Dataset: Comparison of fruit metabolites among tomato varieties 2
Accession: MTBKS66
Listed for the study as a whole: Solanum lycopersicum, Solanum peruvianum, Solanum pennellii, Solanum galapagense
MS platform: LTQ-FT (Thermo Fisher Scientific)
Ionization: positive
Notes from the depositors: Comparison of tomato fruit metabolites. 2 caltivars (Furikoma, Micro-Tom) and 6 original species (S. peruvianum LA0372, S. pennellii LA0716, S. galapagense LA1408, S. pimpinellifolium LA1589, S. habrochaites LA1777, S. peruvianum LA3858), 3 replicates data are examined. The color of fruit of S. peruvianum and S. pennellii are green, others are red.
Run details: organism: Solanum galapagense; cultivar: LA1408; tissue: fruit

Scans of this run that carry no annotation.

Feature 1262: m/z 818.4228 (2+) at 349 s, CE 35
productMz: [472.250,665.792,666.403,679.931,688.038,723.015,727.744,736.587,744.235,777.816,778.462,786.617,801.103,808.399,994.455,1065.438,1066.522,1164.551,1165.559,1221.401,1222.443,1358.736]
I: [6,12,8,52,5,5,8,65,7,27,8,100,16,6,9,16,5,37,17,7,7,8]

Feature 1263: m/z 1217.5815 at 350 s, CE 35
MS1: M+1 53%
productMz: [609.502,780.780,840.206,973.391]
I: [22,36,100,50]

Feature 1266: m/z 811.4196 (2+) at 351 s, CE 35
productMz: [308.306,665.964,666.578,680.272,681.039,722.826,723.553,727.834,736.773,737.457,788.365,789.069,793.566,802.044,1065.351,1066.425,1164.498,1165.528,1166.508,1222.506]
I: [3,5,9,50,11,12,5,5,100,34,14,9,11,4,4,8,9,18,5,7]

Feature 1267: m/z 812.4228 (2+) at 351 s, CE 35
productMz: [667.158,680.625,681.433,723.048,723.967,728.911,737.010,737.947,789.437,794.379,795.010,802.965,1065.633,1067.554,1068.586,1164.457,1165.449,1166.532,1167.545,1222.771,1223.560,1224.493]
I: [11,35,32,8,10,5,48,100,27,6,12,5,4,5,4,4,9,11,10,4,4,5]

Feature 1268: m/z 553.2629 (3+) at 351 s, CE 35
productMz: [425.914,457.174,460.725,468.024,481.483,489.507,527.770,529.465,532.376,533.473,538.473,541.705,575.495,621.921,631.987,676.543,677.508,681.718,690.326,690.937,701.423,733.099]
I: [35,29,18,17,17,19,24,22,27,18,35,60,58,42,95,41,19,25,100,82,20,31]

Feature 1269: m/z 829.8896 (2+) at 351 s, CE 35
productMz: [583.371,584.349,631.984,644.979,680.373,692.472,701.092,707.372,710.133,797.396,808.551,811.740,812.546,820.770,960.237,961.346,978.319,1057.313,1058.358,1059.366,1075.394,1076.302]
I: [100,25,11,6,10,9,13,7,32,10,6,9,22,7,6,6,6,10,43,18,22,11]

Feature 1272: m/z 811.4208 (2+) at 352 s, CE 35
productMz: [666.169,666.918,680.226,681.033,722.838,728.054,736.782,737.565,788.322,789.124,793.677,802.220,994.483,995.449,1065.548,1066.484,1164.517,1165.542,1166.546,1222.448,1223.508]
I: [12,4,50,13,17,7,100,38,15,12,14,5,3,4,5,7,10,19,6,10,5]

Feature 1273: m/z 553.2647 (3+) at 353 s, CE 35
productMz: [425.754,451.418,457.003,466.401,468.084,481.213,532.251,533.504,541.781,575.467,621.967,630.485,631.967,676.545,677.521,681.647,690.524,691.342,701.410,702.013,733.078,746.778]
I: [15,19,26,13,12,17,19,24,41,37,23,12,61,33,12,17,100,17,19,15,29,15]

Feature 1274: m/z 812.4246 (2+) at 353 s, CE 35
productMz: [666.292,667.270,679.885,680.648,681.432,723.038,723.955,737.019,737.963,738.831,789.335,789.956,794.804,995.622,1067.636,1164.572,1165.532,1166.511,1167.531,1222.674,1223.657,1224.580]
I: [7,10,5,31,33,10,14,51,100,4,21,7,11,5,7,4,9,9,11,4,4,6]

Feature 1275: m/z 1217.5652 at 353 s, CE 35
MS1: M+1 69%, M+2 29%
productMz: [608.627,609.478,741.679,1131.729,1172.897,1189.358,1199.052]
I: [100,23,15,76,73,42,43]

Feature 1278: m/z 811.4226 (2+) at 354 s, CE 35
productMz: [666.185,680.192,680.979,722.742,723.550,728.205,736.764,737.562,788.250,788.994,793.621,995.539,1065.452,1066.452,1164.477,1165.503,1166.512,1221.610,1222.515]
I: [13,52,12,6,5,8,100,34,18,8,8,4,6,5,9,20,6,3,9]

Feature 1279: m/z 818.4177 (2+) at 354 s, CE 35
productMz: [455.160,472.292,571.259,642.297,665.979,679.795,680.423,687.746,722.451,736.497,744.597,778.015,786.575,800.602,801.322,994.357,1065.438,1164.544,1165.587,1221.492,1222.605,1358.590]
I: [7,10,6,6,21,41,18,8,11,77,14,54,100,11,15,11,20,48,19,12,7,9]

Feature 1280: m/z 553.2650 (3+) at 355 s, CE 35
productMz: [425.966,457.102,481.267,529.592,532.210,533.476,541.941,575.514,621.900,622.954,630.549,632.000,667.968,676.449,680.448,681.665,690.292,691.044,701.306,701.906,733.012,746.962]
I: [22,48,36,20,27,23,64,50,37,18,18,87,19,40,18,28,100,84,24,33,52,28]

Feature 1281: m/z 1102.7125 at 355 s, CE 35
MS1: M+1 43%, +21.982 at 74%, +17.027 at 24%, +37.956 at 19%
productMz: [339.157,485.278,486.229,487.219,607.288,608.469,633.226,647.290,648.357,665.241,666.280,835.182,876.179,891.628,892.460,893.439,971.471,989.506,1044.430,1074.512,1083.979,1084.717]
I: [8,15,23,8,5,8,7,18,26,79,100,3,6,4,9,7,5,6,26,3,8,35]

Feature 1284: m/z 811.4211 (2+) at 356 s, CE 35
productMz: [666.402,671.625,680.341,681.374,722.811,723.600,728.073,736.796,737.466,788.534,789.394,793.301,794.067,801.953,995.490,1065.473,1066.457,1164.472,1165.520,1166.601,1221.433,1222.532]
I: [20,3,73,5,13,4,7,100,36,32,3,5,12,6,4,6,10,10,25,6,3,9]

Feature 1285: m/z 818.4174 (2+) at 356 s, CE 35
productMz: [472.170,571.275,666.038,680.001,687.933,722.554,736.499,744.257,778.031,786.577,795.743,801.070,808.414,994.428,1065.444,1066.447,1164.545,1165.499,1221.562,1222.534,1358.513,1359.594]
I: [6,5,20,50,10,16,69,10,50,100,5,20,5,10,19,7,44,17,14,9,6,5]

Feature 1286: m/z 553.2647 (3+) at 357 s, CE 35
productMz: [425.734,451.391,457.052,468.061,489.501,532.109,532.857,533.658,542.012,575.251,575.936,621.934,630.594,631.991,676.551,681.829,690.513,691.409,701.646,733.085,747.180,821.200]
I: [10,21,22,18,13,17,11,22,46,20,14,27,12,58,28,26,100,16,28,24,15,10]

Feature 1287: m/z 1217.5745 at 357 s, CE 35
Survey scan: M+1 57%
productMz: [397.344,607.679,608.465,781.285,1067.489,1137.079]
I: [42,100,66,21,39,17]

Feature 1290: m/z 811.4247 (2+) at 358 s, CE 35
productMz: [666.463,680.230,680.981,722.813,728.027,736.331,736.960,737.970,788.422,793.650,794.554,801.809,1065.619,1066.363,1164.590,1165.588,1166.595,1221.766,1222.632]
I: [15,49,14,9,4,11,100,5,19,6,5,4,4,7,9,14,6,4,5]

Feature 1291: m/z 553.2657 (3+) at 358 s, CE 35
productMz: [425.862,457.094,467.932,481.224,498.407,529.494,532.245,533.454,538.438,541.706,575.444,621.953,632.024,668.113,676.588,681.944,690.534,691.474,701.477,733.107,746.797,821.162]
I: [20,13,13,10,9,14,15,23,16,28,35,24,57,9,41,15,100,13,17,30,12,10]

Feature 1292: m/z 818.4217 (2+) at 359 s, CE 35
productMz: [472.317,571.417,665.976,680.083,687.781,722.676,727.842,736.624,744.531,777.353,778.131,786.574,801.019,808.408,994.374,995.432,1065.381,1066.427,1164.546,1165.562,1221.549,1358.507]
I: [6,7,21,63,8,11,6,80,13,10,49,100,19,6,10,6,14,13,49,15,12,7]

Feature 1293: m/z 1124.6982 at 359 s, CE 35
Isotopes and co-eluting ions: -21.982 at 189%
productMz: [995.572,1038.620,1065.793,1066.648,1106.496]
I: [7,5,23,100,29]

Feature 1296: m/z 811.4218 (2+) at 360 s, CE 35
productMz: [665.665,666.331,667.055,680.200,680.980,722.834,723.513,728.242,736.724,737.446,788.514,793.652,794.607,802.040,1065.365,1066.428,1067.571,1164.542,1165.557,1166.522,1222.498,1223.519]
I: [4,8,4,46,22,14,5,6,100,32,24,9,5,8,4,8,4,9,15,7,7,4]

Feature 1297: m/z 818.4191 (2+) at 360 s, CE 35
productMz: [472.275,571.294,665.972,679.768,680.384,688.039,722.318,736.471,744.441,777.820,778.474,786.590,800.731,801.509,994.561,1065.416,1066.535,1164.532,1165.587,1221.424,1222.561,1358.625]
I: [8,5,21,32,22,6,8,72,16,32,15,100,9,11,11,20,7,40,19,13,6,7]

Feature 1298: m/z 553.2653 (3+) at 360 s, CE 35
productMz: [425.797,451.415,457.005,460.784,467.959,481.171,528.124,529.539,532.144,533.927,541.797,547.405,575.544,621.997,632.059,676.590,677.572,690.470,691.479,701.550,733.147,746.953]
I: [14,21,18,14,14,13,13,16,15,17,29,18,38,29,64,46,13,100,26,23,31,13]

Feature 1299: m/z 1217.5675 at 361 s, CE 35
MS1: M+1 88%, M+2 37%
productMz: [574.269,779.487,947.795,1004.291,1016.281,1043.535,1067.283,1199.742]
I: [41,100,58,49,74,52,23,18]

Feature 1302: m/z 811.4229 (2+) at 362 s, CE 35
productMz: [666.261,666.960,680.253,680.994,723.040,728.161,736.916,737.984,788.327,789.002,793.684,802.067,1066.451,1164.495,1165.520,1166.483,1222.560]
I: [12,3,40,12,14,6,100,4,12,7,10,4,6,7,17,5,7]

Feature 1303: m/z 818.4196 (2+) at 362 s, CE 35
productMz: [442.002,472.310,571.341,665.792,680.066,687.975,722.259,736.528,744.240,744.867,777.843,778.537,786.578,801.137,808.310,994.448,1065.391,1164.539,1165.593,1221.481,1222.645,1358.482]
I: [6,10,5,16,65,13,9,69,9,7,42,10,100,21,6,9,20,47,19,20,8,6]

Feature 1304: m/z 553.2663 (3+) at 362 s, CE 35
productMz: [425.823,451.400,457.030,460.801,473.928,481.317,532.346,533.873,538.420,541.870,575.464,621.758,630.428,631.771,632.492,676.540,690.476,691.484,701.571,733.098,747.041,820.904]
I: [29,11,21,17,10,20,13,16,18,40,32,15,10,36,30,32,100,10,21,23,19,11]

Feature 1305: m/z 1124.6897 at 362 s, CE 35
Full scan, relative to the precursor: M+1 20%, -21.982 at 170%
productMz: [995.640,1066.505,1096.701,1106.651]
I: [7,100,4,23]
